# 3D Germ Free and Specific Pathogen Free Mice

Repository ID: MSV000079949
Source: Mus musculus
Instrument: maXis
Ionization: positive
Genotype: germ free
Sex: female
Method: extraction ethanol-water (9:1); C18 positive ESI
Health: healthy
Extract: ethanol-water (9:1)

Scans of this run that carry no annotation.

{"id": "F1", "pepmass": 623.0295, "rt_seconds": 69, "masses": [101.938,115.044,191.090,287.945,331.956,332.964,415.968,532.141,540.004,559.025], "heights": [0.47,0.44,0.42,0.39,0.68,0.39,0.42,0.44,1.00,0.53]}

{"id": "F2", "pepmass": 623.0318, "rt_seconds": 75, "masses": [80.956,331.960,421.333,444.425,470.859,475.989,540.010,540.062,540.996,623.028], "heights": [0.54,0.58,0.58,0.70,0.56,0.63,1.00,0.54,0.56,0.95]}

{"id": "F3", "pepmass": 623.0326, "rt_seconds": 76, "masses": [168.007,173.086,331.959,399.846,408.136,415.980,434.880,475.989,540.001,623.036], "heights": [0.49,0.62,0.85,0.48,0.45,0.49,0.46,0.76,1.00,0.69]}

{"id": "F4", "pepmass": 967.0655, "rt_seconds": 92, "masses": [148.989,284.086,479.817,673.366,747.685,748.751,921.055,922.013,922.197,923.013], "heights": [0.10,0.09,0.13,0.11,0.10,0.09,0.10,1.00,0.12,0.27]}

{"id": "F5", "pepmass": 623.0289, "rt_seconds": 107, "masses": [240.065,322.268,326.945,356.951,374.847,418.783,440.837,456.911,540.005,623.029], "heights": [0.53,0.54,0.63,0.55,0.58,0.56,0.52,0.57,1.00,0.97]}

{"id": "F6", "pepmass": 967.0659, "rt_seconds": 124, "masses": [140.074,181.090,560.734,655.881,750.743,795.530,921.538,922.005,923.010,925.014], "heights": [0.13,0.14,0.14,0.13,0.14,0.13,0.12,1.00,0.26,0.16]}

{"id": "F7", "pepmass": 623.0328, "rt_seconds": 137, "masses": [274.904,290.928,310.967,455.986,475.988,494.094,495.001,540.006,541.014,623.026], "heights": [0.70,0.92,0.65,1.00,0.93,0.71,0.90,0.86,0.66,0.67]}

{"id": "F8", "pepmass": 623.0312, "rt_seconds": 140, "masses": [295.011,331.102,331.953,351.962,358.849,412.990,427.763,515.116,539.999,623.028], "heights": [0.50,0.54,1.00,0.46,0.53,0.46,0.46,0.43,0.48,0.82]}

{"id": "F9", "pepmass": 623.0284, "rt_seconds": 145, "masses": [149.971,200.955,225.972,335.100,351.954,356.901,414.777,520.988,540.002,623.020], "heights": [0.28,0.24,0.31,0.27,0.31,0.31,0.25,0.26,1.00,0.35]}

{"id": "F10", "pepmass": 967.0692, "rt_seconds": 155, "masses": [183.102,268.197,636.890,645.215,676.729,696.831,922.006,922.140,923.016,924.024], "heights": [0.12,0.15,0.11,0.12,0.15,0.13,1.00,0.15,0.30,0.14]}

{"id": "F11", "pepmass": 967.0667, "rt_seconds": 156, "masses": [243.102,265.100,583.268,649.706,685.699,766.055,922.014,922.131,923.015,924.044], "heights": [0.14,0.13,0.14,0.15,0.14,0.16,1.00,0.19,0.33,0.13]}

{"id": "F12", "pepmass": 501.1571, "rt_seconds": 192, "masses": [181.055,182.001,204.024,238.282,256.112,264.944,295.096,317.086,471.187,501.158], "heights": [0.07,0.07,0.06,0.08,0.06,0.06,0.06,0.11,0.06,1.00]}

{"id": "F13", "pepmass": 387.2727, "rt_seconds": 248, "masses": [153.127,163.116,167.065,173.097,178.124,200.062,205.134,206.133,257.048,258.103], "heights": [0.16,0.15,0.14,0.14,0.17,0.16,1.00,0.21,0.14,0.15]}

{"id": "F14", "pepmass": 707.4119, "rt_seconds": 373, "masses": [165.136,244.166,413.879,415.737,437.193,438.197,438.278,453.164,461.960,705.468], "heights": [0.09,0.10,0.07,0.09,1.00,0.26,0.08,0.09,0.08,0.10]}

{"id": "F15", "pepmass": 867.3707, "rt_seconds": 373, "masses": [125.105,372.242,437.190,438.204,441.534,449.242,453.167,454.171,455.167,695.388], "heights": [0.06,0.06,0.07,0.12,0.07,0.08,1.00,0.37,0.09,0.07]}

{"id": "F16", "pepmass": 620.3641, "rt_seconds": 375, "masses": [171.102,189.114,227.128,307.190,397.224,398.219,415.233,437.191,477.986,585.321], "heights": [0.20,0.23,0.71,0.23,0.78,0.21,1.00,0.21,0.23,0.26]}

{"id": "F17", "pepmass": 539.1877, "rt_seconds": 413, "masses": [143.849,199.083,221.161,268.125,268.985,328.172,349.126,375.151,475.339,539.186], "heights": [0.10,0.08,0.08,0.07,0.07,0.08,0.09,0.08,0.09,1.00]}

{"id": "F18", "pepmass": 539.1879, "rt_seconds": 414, "masses": [119.056,184.072,252.116,268.115,291.189,343.923,395.984,417.149,491.306,539.188], "heights": [0.15,0.14,0.15,0.19,0.16,0.16,0.14,0.17,0.17,1.00]}

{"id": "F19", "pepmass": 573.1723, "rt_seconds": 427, "masses": [102.071,177.146,217.141,221.140,265.145,275.201,287.285,293.211,452.143,573.173], "heights": [0.12,0.12,0.10,0.11,0.10,0.10,0.10,0.18,0.11,1.00]}

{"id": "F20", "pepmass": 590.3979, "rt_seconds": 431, "masses": [102.070,119.934,133.088,144.076,155.104,243.149,251.167,291.230,365.137,366.139], "heights": [0.16,0.16,0.34,0.15,0.31,0.16,0.16,0.20,1.00,0.36]}

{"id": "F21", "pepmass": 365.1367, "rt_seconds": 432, "masses": [71.067,105.038,106.040,107.091,109.106,152.081,163.075,165.077,196.132,365.135], "heights": [0.10,0.11,0.11,0.08,0.09,0.09,0.13,0.08,0.08,1.00]}

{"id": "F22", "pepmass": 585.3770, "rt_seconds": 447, "masses": [102.075,171.061,228.985,272.156,301.142,302.147,305.215,307.223,308.225,491.196], "heights": [0.17,0.16,0.15,0.17,0.57,0.20,0.20,1.00,0.28,0.17]}

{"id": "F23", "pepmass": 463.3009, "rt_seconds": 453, "masses": [102.071,123.098,139.078,140.076,199.099,233.073,236.928,377.198,428.466,463.303], "heights": [0.16,0.12,0.15,0.13,0.12,0.16,0.13,0.14,0.12,1.00]}

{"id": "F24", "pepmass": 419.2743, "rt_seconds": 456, "masses": [90.064,105.040,185.014,186.029,187.083,188.139,199.113,239.142,278.140,419.276], "heights": [0.15,0.14,0.13,0.18,0.13,0.13,0.14,0.14,0.13,1.00]}

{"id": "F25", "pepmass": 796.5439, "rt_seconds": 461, "masses": [218.085,274.177,364.247,414.279,453.226,453.256,499.087,509.411,621.324,796.548], "heights": [0.13,0.13,0.17,0.14,0.14,0.13,0.13,0.16,0.13,1.00]}

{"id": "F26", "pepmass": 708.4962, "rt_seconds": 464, "masses": [107.054,142.958,178.128,222.146,224.019,342.907,362.810,574.721,706.382,708.494], "heights": [0.15,0.25,0.16,0.17,0.25,0.16,0.15,0.16,0.16,1.00]}

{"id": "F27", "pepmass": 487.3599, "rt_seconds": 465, "masses": [166.100,195.070,200.898,212.103,231.102,247.995,265.177,272.173,353.148,487.357], "heights": [0.12,0.12,0.15,0.14,0.15,0.12,0.13,0.12,0.11,1.00]}

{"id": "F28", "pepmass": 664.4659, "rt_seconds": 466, "masses": [164.928,261.224,263.129,321.252,365.281,366.299,367.188,387.255,480.148,664.464], "heights": [0.17,0.14,0.14,0.22,0.15,0.19,0.14,0.14,0.16,1.00]}

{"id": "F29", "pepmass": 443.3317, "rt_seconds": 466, "masses": [97.108,109.102,142.954,165.090,177.105,181.130,184.960,213.158,399.250,443.335], "heights": [0.11,0.09,0.11,0.10,0.10,0.10,0.10,0.10,0.09,1.00]}

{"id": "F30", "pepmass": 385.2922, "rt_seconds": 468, "masses": [137.065,147.086,159.123,165.857,292.283,295.169,324.329,367.296,383.237,385.292], "heights": [0.11,0.11,0.11,0.11,0.12,0.13,0.44,0.11,0.11,1.00]}

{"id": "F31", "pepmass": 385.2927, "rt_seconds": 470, "masses": [104.036,164.027,164.934,185.136,214.260,237.075,269.053,279.233,324.324,385.294], "heights": [0.10,0.11,0.09,0.11,0.10,0.11,0.09,0.09,0.30,1.00]}

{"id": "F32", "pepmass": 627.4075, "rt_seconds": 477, "masses": [110.109,145.068,325.198,326.202,327.206,331.222,337.101,368.226,409.893,625.308], "heights": [0.07,0.08,1.00,0.25,0.08,0.11,0.10,0.07,0.09,0.14]}

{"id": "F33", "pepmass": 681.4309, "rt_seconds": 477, "masses": [154.088,164.939,280.959,325.202,364.114,373.178,384.280,407.370,679.422,681.436], "heights": [0.10,0.11,0.09,0.18,0.10,0.10,0.11,0.11,0.11,1.00]}

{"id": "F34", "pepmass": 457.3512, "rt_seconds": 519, "masses": [132.046,164.919,203.051,236.036,242.127,269.184,285.036,337.116,455.197,457.347], "heights": [0.13,0.14,0.10,0.11,0.11,0.10,0.10,0.11,0.10,1.00]}

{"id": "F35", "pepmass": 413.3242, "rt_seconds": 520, "masses": [93.077,111.054,117.076,124.090,125.076,153.130,160.110,209.077,374.197,413.323], "heights": [0.15,0.12,0.12,0.12,0.15,0.14,0.12,0.12,0.12,1.00]}

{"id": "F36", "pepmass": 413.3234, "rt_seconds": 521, "masses": [99.087,125.073,137.102,140.979,184.071,190.168,357.255,373.094,411.215,413.324], "heights": [0.12,0.10,0.10,0.10,0.18,0.11,0.10,0.10,0.10,1.00]}

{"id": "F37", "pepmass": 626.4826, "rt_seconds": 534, "masses": [203.116,213.094,254.955,266.179,283.264,283.303,284.266,363.288,441.213,486.358], "heights": [0.11,0.10,0.09,0.10,1.00,0.12,0.35,0.09,0.09,0.09]}

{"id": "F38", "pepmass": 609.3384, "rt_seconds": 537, "masses": [184.084,184.890,230.049,301.144,327.165,355.098,517.086,540.488,548.331,609.338], "heights": [0.08,0.12,0.08,0.09,0.08,0.09,0.09,0.09,0.09,1.00]}

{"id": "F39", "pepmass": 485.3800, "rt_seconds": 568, "masses": [83.093,95.095,112.962,169.103,176.968,243.207,354.191,443.369,453.361,485.374], "heights": [0.12,0.14,0.12,0.13,0.13,0.12,0.12,0.13,0.12,1.00]}

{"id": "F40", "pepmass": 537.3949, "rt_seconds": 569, "masses": [124.089,142.954,176.118,189.130,201.093,493.357,499.306,535.316,535.361,537.392], "heights": [0.10,0.13,0.10,0.10,0.11,0.11,0.11,0.19,0.12,1.00]}

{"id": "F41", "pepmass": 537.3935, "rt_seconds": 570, "masses": [128.088,130.102,146.941,164.939,171.081,198.074,392.318,404.207,493.355,537.396], "heights": [0.15,0.14,0.15,0.17,0.16,0.15,0.16,0.14,0.21,1.00]}

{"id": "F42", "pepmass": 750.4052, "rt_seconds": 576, "masses": [175.093,235.089,416.978,437.209,709.380,710.382,711.386,712.383,713.379,747.857], "heights": [0.14,0.14,0.14,0.14,1.00,0.59,0.48,0.36,0.14,0.15]}

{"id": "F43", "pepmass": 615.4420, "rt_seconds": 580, "masses": [123.045,153.090,168.151,170.972,296.929,302.148,363.174,423.163,613.776,615.447], "heights": [0.15,0.11,0.15,0.11,0.14,0.13,0.12,0.12,0.12,1.00]}

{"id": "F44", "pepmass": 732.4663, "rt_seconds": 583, "masses": [112.129,140.069,181.099,288.165,306.169,322.175,339.298,537.388,600.338,732.462], "heights": [0.09,0.09,0.09,0.09,0.19,0.10,0.09,0.14,0.10,1.00]}

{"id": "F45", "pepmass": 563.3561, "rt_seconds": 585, "masses": [199.094,208.141,236.130,311.292,336.145,449.268,560.394,561.395,561.446,563.355], "heights": [0.23,0.19,0.58,0.25,0.22,0.29,1.00,0.76,0.20,0.59]}

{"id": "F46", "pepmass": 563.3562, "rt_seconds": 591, "masses": [163.112,191.128,236.132,254.139,305.175,388.244,389.253,500.365,560.390,561.394], "heights": [0.18,0.18,0.23,0.32,0.18,0.21,0.25,0.19,1.00,0.51]}

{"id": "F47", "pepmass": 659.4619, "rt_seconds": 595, "masses": [269.204,271.120,291.227,353.200,465.329,466.338,487.320,599.436,600.437,659.456], "heights": [0.19,0.18,0.16,0.17,0.28,0.16,0.19,0.47,0.24,1.00]}

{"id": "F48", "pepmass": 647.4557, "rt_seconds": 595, "masses": [97.104,158.086,185.169,189.162,232.137,288.209,347.178,441.296,645.425,647.457], "heights": [0.14,0.12,0.15,0.21,0.12,0.13,0.18,0.12,0.12,1.00]}

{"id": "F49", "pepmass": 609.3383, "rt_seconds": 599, "masses": [97.104,143.019,163.106,217.120,276.161,309.163,355.067,495.304,607.430,609.339], "heights": [0.12,0.18,0.12,0.20,0.11,0.12,0.12,0.14,0.14,1.00]}

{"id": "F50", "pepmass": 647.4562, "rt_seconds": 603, "masses": [135.002,145.103,152.096,189.168,239.124,307.214,347.179,441.284,645.477,647.457], "heights": [0.13,0.12,0.12,0.13,0.13,0.12,0.16,0.17,0.27,1.00]}

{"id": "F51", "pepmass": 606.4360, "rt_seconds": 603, "masses": [190.119,217.124,235.132,258.149,276.163,322.161,336.177,434.289,435.297,603.415], "heights": [0.33,0.33,0.44,0.23,1.00,0.32,0.26,0.25,0.28,0.26]}

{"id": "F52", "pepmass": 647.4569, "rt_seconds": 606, "masses": [163.117,179.103,199.122,281.143,339.038,347.185,441.277,587.384,644.415,647.456], "heights": [0.17,0.15,0.16,0.16,0.16,0.32,0.23,0.17,0.19,1.00]}

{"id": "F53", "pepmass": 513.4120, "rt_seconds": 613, "masses": [124.099,163.119,176.107,195.125,197.091,256.261,431.382,467.381,492.470,513.411], "heights": [0.05,0.05,0.05,0.04,0.05,0.06,0.04,0.06,0.05,1.00]}

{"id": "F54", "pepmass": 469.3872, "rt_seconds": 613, "masses": [98.127,109.104,123.085,135.120,178.170,279.166,285.986,337.090,467.379,469.386], "heights": [0.09,0.10,0.10,0.10,0.11,0.10,0.09,0.10,0.10,1.00]}

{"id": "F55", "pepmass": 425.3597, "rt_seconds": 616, "masses": [100.118,109.073,130.073,154.002,177.085,215.069,293.184,325.344,396.832,425.359], "heights": [0.07,0.08,0.07,0.07,0.07,0.07,0.09,0.08,0.07,1.00]}

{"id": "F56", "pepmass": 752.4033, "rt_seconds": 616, "masses": [309.165,335.188,471.235,709.380,709.487,710.380,711.377,711.527,712.382,713.377], "heights": [0.09,0.09,0.09,1.00,0.09,0.55,0.67,0.17,0.34,0.10]}

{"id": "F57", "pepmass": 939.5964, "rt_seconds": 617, "masses": [235.120,415.174,432.145,471.228,472.236,638.302,694.354,695.363,935.631,939.598], "heights": [0.12,0.17,0.14,0.11,0.11,0.16,0.12,0.17,0.14,1.00]}

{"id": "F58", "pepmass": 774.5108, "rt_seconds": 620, "masses": [206.139,227.089,334.168,373.237,579.387,664.386,714.509,715.502,772.491,774.518], "heights": [0.18,0.17,0.19,0.16,0.16,0.18,0.15,0.18,0.38,1.00]}

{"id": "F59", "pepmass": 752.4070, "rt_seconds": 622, "masses": [116.082,230.990,392.090,509.919,709.381,709.479,710.381,711.388,712.381,750.366], "heights": [0.10,0.09,0.10,0.10,1.00,0.18,0.27,0.63,0.50,0.11]}

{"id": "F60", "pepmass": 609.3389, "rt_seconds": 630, "masses": [125.095,181.090,190.116,282.316,305.242,367.254,465.284,606.519,607.417,609.339], "heights": [0.10,0.14,0.09,0.11,0.09,0.09,0.09,0.09,0.23,1.00]}
